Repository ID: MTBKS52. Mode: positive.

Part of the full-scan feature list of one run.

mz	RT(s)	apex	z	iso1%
927.248	920	1.7e1	-	-
561.533	920	1.4e1	-	-
111.277	920	1.1e1	-	-
534.516	920	3.7e1	-	-
537.531	920	2.5e1	-	-
117.962	920	2.2e1	-	-
126.963	920	7.1e0	-	-
510.508	921	4.5e1	1	39
576.551	921	4.2e1	-	-
313.911	921	3.5e1	-	-
634.631	921	2.8e1	-	-
114.021	921	2.8e1	-	-
286.908	921	2.3e1	-	-
616.589	921	2.1e1	-	-
535.506	921	2.0e1	-	-
124.971	921	1.3e1	-	-
109.026	921	1.1e1	-	-
504.454	921	1.1e1	-	-
427.316	921	1.0e1	-	-
302.910	921	1.9e1	-	-
170.100	921	1.0e1	-	-
522.510	922	4.4e1	-	-
145.960	922	4.3e1	-	-
648.657	922	2.8e1	-	-
927.248	922	1.7e1	-	-
497.488	922	1.6e1	-	-
688.677	922	1.3e1	-	-
679.696	922	1.5e1	-	-
594.607	923	3.6e1	-	-
544.493	923	1.7e1	-	-
110.525	923	1.5e1	-	-
639.649	923	1.4e1	-	-
142.963	923	1.2e1	-	-
560.530	923	4.4e1	-	-
526.535	923	4.2e1	-	-
589.556	923	1.6e1	-	-
338.347	924	3.6e1	-	-
159.976	924	1.4e1	-	-
628.592	924	2.1e1	-	-
660.649	925	3.1e1	-	-
535.499	925	1.5e1	-	-
171.152	925	8.1e0	-	-
611.644	925	2.0e1	-	-
716.220	925	1.2e1	-	-
105.959	925	1.1e1	-	-
699.683	925	7.1e0	-	-
536.531	926	4.2e1	-	-
146.985	926	3.7e1	-	-
508.493	926	3.7e1	-	-
582.597	926	3.2e1	-	-
140.960	926	2.6e1	-	-
555.566	926	1.7e1	-	-
128.956	926	1.2e1	-	-
550.536	926	4.6e1	-	-
245.892	926	2.9e1	-	-
101.969	926	1.0e1	-	-
482.837	926	8.1e0	-	-
618.595	927	4.1e1	-	-
620.618	927	3.9e1	-	-
594.608	927	3.9e1	-	-
634.631	927	3.2e1	-	-
494.474	927	2.5e1	-	-
102.134	927	2.1e1	-	-
482.474	927	2.1e1	-	-
494.817	927	2.0e1	-	-
492.454	927	1.6e1	-	-
125.974	927	1.3e1	-	-
522.517	927	4.2e1	-	-
534.514	927	3.7e1	-	-
565.559	927	2.9e1	-	-
541.562	927	2.9e1	-	-
520.498	927	2.6e1	-	-
180.976	927	1.0e1	-	-
111.874	927	9.1e0	-	-
540.551	928	4.2e1	-	-
602.564	928	2.4e1	-	-
102.511	928	9.1e0	-	-
145.960	928	3.9e1	-	-
608.610	928	3.9e1	-	-
632.616	928	2.7e1	-	-
136.025	928	1.4e1	-	-
443.358	928	7.1e0	-	-
578.568	929	4.3e1	-	-
498.511	929	2.8e1	-	-
650.660	929	2.8e1	-	-
506.489	929	2.6e1	-	-
662.662	929	2.5e1	-	-
563.538	929	2.3e1	-	-
617.606	929	2.1e1	-	-
573.529	929	2.0e1	-	-
110.525	929	1.9e1	-	-
154.967	929	8.8e0	-	-
142.991	929	4.6e1	-	-
284.919	929	4.6e1	-	-
622.631	929	4.0e1	-	-
572.518	929	2.5e1	-	-
603.572	929	1.5e1	-	-
109.520	929	1.2e1	-	-
522.503	930	4.2e1	-	-
245.889	930	3.5e1	-	-
142.997	930	3.3e1	-	-
614.582	930	2.6e1	-	-
656.627	930	1.5e1	-	-
282.918	930	1.4e1	-	-
157.087	930	1.0e1	-	-
111.282	930	6.1e0	-	-
606.604	931	4.6e1	-	-
101.014	931	3.0e1	-	-
624.646	931	2.4e1	-	-
642.610	931	2.0e1	-	-
117.967	931	2.0e1	-	-
302.904	931	1.6e1	-	-
495.493	931	1.3e1	-	-
602.572	931	3.7e1	-	-
496.490	931	3.0e1	-	-
494.472	931	2.5e1	-	-
521.500	931	1.8e1	-	-
527.541	931	1.4e1	-	-
188.983	931	1.3e1	-	-
547.515	931	1.0e1	-	-
648.652	932	3.2e1	-	-
137.970	932	2.3e1	-	-
468.459	932	1.6e1	-	-
614.569	932	3.1e1	-	-
484.494	932	3.0e1	-	-
616.589	932	2.9e1	-	-
588.554	933	4.1e1	-	-
284.921	933	3.4e1	-	-
511.514	933	1.7e1	-	-
692.612	933	1.2e1	-	-
654.679	933	1.0e1	-	-
165.993	933	4.2e1	-	-
114.019	933	1.7e1	-	-
109.525	933	1.4e1	-	-
530.466	933	1.3e1	-	-
124.965	933	9.1e0	-	-
606.601	934	4.0e1	-	-
652.681	934	2.3e1	-	-
675.664	934	2.2e1	-	-
619.609	934	2.1e1	-	-
672.660	934	2.0e1	-	-
582.599	934	3.0e1	-	-
546.498	934	2.6e1	-	-
480.460	934	2.1e1	1	43
549.523	934	1.6e1	-	-
122.970	934	8.1e0	-	-
165.998	935	3.7e1	-	-
496.494	935	3.1e1	-	-
646.622	935	2.9e1	-	-
313.908	935	2.6e1	-	-
715.191	935	2.5e1	-	-
684.657	935	1.8e1	-	-
136.027	935	1.5e1	-	-
287.891	935	1.3e1	-	-
618.604	935	4.0e1	-	-
520.491	935	2.9e1	-	-
670.637	935	2.2e1	-	-
700.670	935	1.8e1	-	-
556.577	935	1.7e1	-	-
101.013	936	3.7e1	-	-
596.615	936	2.8e1	-	-
224.997	936	2.6e1	-	-
647.637	936	1.8e1	-	-
494.809	936	1.6e1	-	-
102.099	936	1.0e1	-	-
510.505	936	4.1e1	-	-
548.530	936	3.8e1	-	-
560.519	936	3.4e1	-	-
136.031	936	1.3e1	-	-
109.026	936	8.1e0	-	-
628.580	937	1.8e1	-	-
105.961	937	1.2e1	-	-
339.351	937	4.3e1	-	-
548.519	937	4.3e1	-	-
542.573	937	2.1e1	-	-
708.723	937	1.2e1	-	-
602.563	938	4.2e1	-	-
622.639	938	3.9e1	-	-
646.636	938	3.8e1	-	-
927.242	938	2.0e1	-	-
586.537	938	3.0e1	-	-
539.554	938	2.7e1	-	-
523.515	938	2.4e1	-	-
663.663	938	2.0e1	-	-
527.540	938	2.0e1	-	-
453.414	938	7.1e0	-	-
103.960	939	2.4e1	-	-
498.510	939	2.2e1	-	-
110.526	939	1.9e1	-	-
651.666	939	1.9e1	-	-
611.627	939	1.6e1	-	-
690.678	939	1.5e1	-	-
102.507	939	7.8e0	-	-
101.971	939	8.7e0	-	-
648.643	940	3.9e1	-	-
617.584	940	2.2e1	-	-
509.495	940	2.1e1	-	-
494.480	940	2.0e1	-	-
521.490	940	1.6e1	-	-
670.661	940	1.4e1	-	-
671.650	940	1.2e1	-	-
112.962	940	7.1e0	-	-
117.965	940	1.7e1	-	-
287.893	940	1.2e1	-	-
453.794	941	2.6e1	-	-
546.508	941	2.6e1	-	-
154.994	941	2.3e1	-	-
574.540	941	4.2e1	-	-
165.995	941	3.2e1	-	-
470.488	941	1.5e1	-	-
156.997	941	1.3e1	-	-
179.002	941	1.1e1	-	-
491.440	941	7.1e0	-	-
541.567	942	2.3e1	-	-
273.260	942	2.2e1	-	-
542.589	942	1.1e1	-	-
616.581	942	4.5e1	-	-
568.578	942	4.2e1	-	-
496.493	942	3.5e1	-	-
644.615	942	3.3e1	-	-
512.527	942	3.1e1	-	-
537.527	942	2.5e1	-	-
633.623	942	2.3e1	-	-
621.632	942	2.2e1	-	-
692.712	942	2.2e1	-	-
201.008	942	1.6e1	-	-
167.991	942	1.3e1	-	-
662.662	943	3.8e1	-	-
560.519	943	3.1e1	-	-
520.498	943	3.0e1	-	-
664.684	943	2.9e1	-	-
764.432	943	2.7e1	-	-
555.575	943	2.1e1	-	-
584.513	943	1.3e1	-	-
579.569	943	3.8e1	-	-
105.962	943	1.5e1	-	-
207.017	943	1.0e1	-	-
638.665	944	3.1e1	-	-
539.547	944	2.6e1	-	-
676.691	944	2.5e1	-	-
101.511	944	2.4e1	-	-
842.525	944	2.1e1	-	-
500.510	944	1.1e1	-	-
508.493	944	3.5e1	-	-
537.516	944	2.3e1	-	-
927.278	944	2.2e1	-	-
273.173	944	2.0e1	-	-
145.963	945	3.3e1	-	-
313.920	945	2.0e1	-	-
716.201	945	1.4e1	2	120
588.549	945	3.5e1	-	-
666.697	945	1.8e1	-	-
157.086	945	1.2e1	-	-
742.715	945	1.0e1	-	-
586.546	946	3.0e1	-	-
565.562	946	2.9e1	-	-
581.602	946	2.7e1	-	-
497.494	946	1.7e1	-	-
470.481	946	1.6e1	-	-
258.896	946	1.3e1	-	-
534.512	946	3.8e1	-	-
224.992	946	1.4e1	-	-
114.021	946	1.2e1	-	-
393.227	947	2.8e1	-	-
674.662	947	2.6e1	-	-
609.624	947	2.6e1	-	-
675.678	947	1.6e1	-	-
302.898	947	1.4e1	-	-
495.467	947	1.3e1	-	-
102.095	947	1.1e1	-	-
588.558	947	4.3e1	-	-
522.504	947	3.9e1	-	-
662.654	947	3.6e1	-	-
560.536	947	3.3e1	-	-
520.487	947	3.2e1	-	-
138.979	947	2.9e1	-	-
413.275	947	2.2e1	-	-
518.484	947	1.9e1	-	-
504.461	947	1.2e1	-	-
299.894	947	1.0e1	-	-
493.457	947	1.0e1	-	-
242.890	947	9.1e0	-	-
549.528	948	2.3e1	-	-
927.251	948	1.8e1	-	-
702.694	948	1.6e1	-	-
575.542	948	1.5e1	-	-
677.666	948	1.4e1	-	-
244.890	948	1.2e1	-	-
149.029	948	1.2e1	-	-
691.711	948	1.1e1	-	-
646.630	948	4.4e1	-	-
406.332	948	3.7e1	-	-
546.496	948	2.3e1	-	-
542.571	948	2.0e1	-	-
494.805	948	1.4e1	-	-
659.625	948	1.3e1	-	-
602.574	949	4.2e1	-	-
494.480	949	2.7e1	-	-
672.654	949	2.5e1	-	-
553.559	949	3.4e1	-	-
563.547	949	2.1e1	-	-
492.465	949	2.1e1	-	-
110.521	949	1.5e1	-	-
250.186	949	1.2e1	-	-
487.376	949	1.1e1	-	-
246.866	949	9.1e0	-	-
109.025	949	8.1e0	-	-
540.554	950	4.4e1	-	-
644.629	950	3.0e1	-	-
638.664	950	2.9e1	-	-
185.984	950	1.1e1	-	-
650.661	950	4.4e1	-	-
486.488	950	1.1e1	-	-
508.497	951	3.6e1	1	53
101.011	951	1.7e1	-	-
698.667	951	1.5e1	-	-
524.521	951	4.6e1	-	-
624.645	951	4.4e1	-	-
593.595	951	4.0e1	-	-
146.985	951	3.9e1	-	-
581.597	951	3.6e1	-	-
678.692	951	2.5e1	-	-
647.646	951	2.0e1	-	-
670.631	951	1.8e1	-	-
495.481	951	1.0e1	-	-
628.588	952	3.2e1	-	-
551.549	952	2.9e1	-	-
623.624	952	2.8e1	-	-
384.351	952	1.7e1	-	-
632.611	952	4.4e1	-	-
614.580	952	2.7e1	-	-
700.666	952	1.8e1	-	-
643.584	952	1.4e1	-	-
242.893	952	8.1e0	-	-
742.753	952	7.1e0	-	-
602.569	953	4.3e1	-	-
616.588	953	4.2e1	-	-
690.689	953	2.7e1	-	-
611.633	953	2.2e1	-	-
668.645	953	1.9e1	-	-
109.522	953	1.1e1	-	-
567.565	953	3.2e1	-	-
103.961	953	2.9e1	-	-
619.608	953	2.8e1	-	-
652.678	953	2.6e1	-	-
163.993	953	2.0e1	-	-
569.591	954	3.5e1	-	-
539.543	954	2.8e1	-	-
642.593	954	2.6e1	-	-
115.971	954	1.9e1	-	-
136.028	954	1.4e1	-	-
703.698	954	1.3e1	-	-
533.484	954	1.2e1	-	-
186.983	954	3.1e1	-	-
496.492	954	2.6e1	-	-
589.553	954	2.2e1	-	-
504.457	954	1.6e1	-	-
584.611	955	2.5e1	-	-
633.620	955	2.5e1	-	-
688.677	955	2.4e1	-	-
484.488	955	3.1e1	-	-
103.958	955	2.3e1	-	-
300.905	955	2.2e1	-	-
661.643	955	2.1e1	-	-
506.473	955	2.1e1	-	-
600.560	955	2.0e1	-	-
558.500	955	1.8e1	-	-
525.516	955	1.8e1	-	-
714.683	955	1.3e1	-	-
185.990	955	9.1e0	-	-
588.553	956	3.8e1	-	-
647.630	956	2.6e1	-	-
666.693	956	2.0e1	-	-
284.918	956	2.0e1	-	-
585.490	956	1.7e1	-	-
113.019	956	4.3e1	-	-
574.541	956	3.5e1	-	-
638.659	956	3.5e1	-	-
145.960	956	3.3e1	-	-
555.565	956	2.2e1	-	-
686.671	956	2.1e1	-	-
441.333	956	1.9e1	-	-
101.015	956	1.9e1	-	-
217.115	956	1.3e1	-	-
136.023	956	1.0e1	-	-
717.729	956	1.0e1	-	-
331.220	956	9.1e0	-	-
687.644	956	8.1e0	-	-
660.646	957	4.1e1	-	-
630.599	957	3.7e1	-	-
676.675	957	3.5e1	-	-
656.614	957	2.0e1	-	-
927.242	957	1.7e1	-	-
519.481	957	9.1e0	-	-
140.998	957	4.1e1	-	-
670.622	957	2.2e1	-	-
165.996	957	2.0e1	-	-
705.684	957	1.0e1	-	-
105.957	958	1.4e1	-	-
395.235	958	9.6e0	-	-
